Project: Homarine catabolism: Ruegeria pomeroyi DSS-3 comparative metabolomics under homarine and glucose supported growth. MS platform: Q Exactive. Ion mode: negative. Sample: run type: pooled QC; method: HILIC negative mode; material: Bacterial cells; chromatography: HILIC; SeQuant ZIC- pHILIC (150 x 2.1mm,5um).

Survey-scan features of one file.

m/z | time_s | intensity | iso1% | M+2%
101.023 | 691 | 1.2e5 | - | -
184.970 | 691 | 2.5e5 | - | -
139.980 | 691 | 7.1e4 | - | -
63.999 | 691 | 6.5e4 | - | -
337.063 | 691 | 1.9e5 | - | -
61.036 | 692 | 6.5e4 | - | -
61.017 | 692 | 2.7e5 | - | -
61.115 | 692 | 1.4e5 | - | -
96.959 | 692 | 8.8e4 | - | -
61.998 | 692 | 6.9e4 | - | -
61.017 | 693 | 2.4e5 | - | -
96.976 | 694 | 3.9e5 | - | -
217.082 | 694 | 1.0e5 | - | -
98.948 | 695 | 2.0e5 | - | -
176.894 | 695 | 1.3e5 | - | -
216.853 | 695 | 1.0e5 | - | -
294.831 | 695 | 7.1e4 | 34 | -
61.018 | 695 | 1.5e5 | - | -
61.036 | 696 | 8.3e4 | - | -
143.915 | 696 | 1.7e5 | - | -
100.925 | 697 | 6.3e4 | - | -
273.891 | 697 | 9.0e4 | - | -
196.909 | 697 | 1.5e5 | - | -
61.016 | 698 | 2.0e5 | - | -
61.017 | 698 | 2.5e5 | - | -
61.017 | 699 | 2.0e5 | - | -
90.970 | 699 | 1.1e5 | - | -
132.029 | 699 | 9.3e4 | - | -
112.984 | 700 | 1.4e5 | - | -
96.984 | 700 | 1.3e5 | - | -
136.050 | 701 | 2.1e5 | - | -
66.008 | 701 | 1.5e5 | - | -
111.055 | 701 | 1.2e5 | - | -
108.019 | 701 | 8.9e4 | - | -
118.931 | 701 | 1.0e5 | - | -
115.039 | 702 | 1.2e5 | - | -
428.837 | 702 | 6.7e4 | - | -
91.029 | 703 | 4.0e5 | - | -
61.016 | 703 | 2.4e5 | - | -
118.040 | 703 | 1.6e5 | - | -
122.035 | 703 | 1.4e5 | - | -
156.943 | 703 | 6.8e4 | - | -
208.934 | 703 | 6.3e4 | - | -
75.007 | 703 | 3.5e5 | - | -
61.017 | 703 | 2.9e5 | - | -
290.894 | 704 | 1.4e5 | - | -
118.931 | 704 | 1.1e5 | - | -
155.946 | 704 | 9.6e4 | - | -
343.995 | 704 | 3.6e5 | - | -
273.883 | 704 | 2.8e5 | - | -
173.957 | 704 | 2.7e5 | - | -
350.860 | 704 | 2.5e5 | - | -
61.017 | 707 | 2.3e5 | - | -
75.007 | 707 | 3.5e5 | - | -
115.039 | 708 | 3.0e5 | - | -
500.202 | 708 | 6.4e4 | - | -
118.926 | 709 | 3.3e5 | - | -
270.889 | 709 | 8.5e4 | - | -
61.017 | 709 | 1.8e5 | - | -
399.154 | 709 | 6.7e4 | - | -
166.053 | 709 | 1.6e5 | - | -
87.044 | 709 | 8.4e4 | - | -
142.050 | 709 | 1.3e5 | - | -
274.880 | 709 | 1.3e5 | - | -
549.062 | 711 | 7.9e4 | 32 | -
115.039 | 711 | 3.8e5 | - | -
471.084 | 711 | 2.9e5 | 17 | -
352.146 | 711 | 2.6e5 | - | -
416.144 | 711 | 6.7e4 | - | -
91.029 | 712 | 3.9e5 | - | -
148.051 | 712 | 2.0e5 | - | -
107.043 | 712 | 1.4e5 | - | -
160.051 | 712 | 6.0e4 | - | -
131.035 | 712 | 2.0e5 | - | -
150.066 | 712 | 1.4e5 | - | -
486.186 | 712 | 8.3e4 | - | -
90.008 | 712 | 7.6e4 | - | -
146.071 | 712 | 7.4e4 | - | -
93.008 | 712 | 6.8e4 | - | -
375.131 | 713 | 1.1e5 | - | -
66.008 | 713 | 1.4e5 | - | -
88.039 | 714 | 1.5e5 | - | -
88.003 | 715 | 7.8e4 | - | -
61.017 | 715 | 2.0e5 | - | -
351.860 | 715 | 7.3e4 | - | -
61.017 | 717 | 3.2e5 | - | -
120.055 | 718 | 1.9e5 | - | -
93.008 | 718 | 6.1e4 | - | -
174.954 | 719 | 1.7e5 | - | -
147.029 | 719 | 3.6e5 | 9 | -
61.016 | 719 | 2.5e5 | - | -
61.115 | 719 | 7.8e4 | - | -
61.017 | 720 | 2.2e5 | - | -
107.043 | 720 | 1.6e5 | - | -
66.008 | 720 | 1.4e5 | - | -
368.871 | 721 | 1.2e5 | - | -
214.081 | 721 | 6.7e4 | - | -
78.966 | 721 | 9.4e4 | - | -
174.040 | 722 | 6.7e4 | - | -
120.055 | 723 | 2.7e5 | - | -
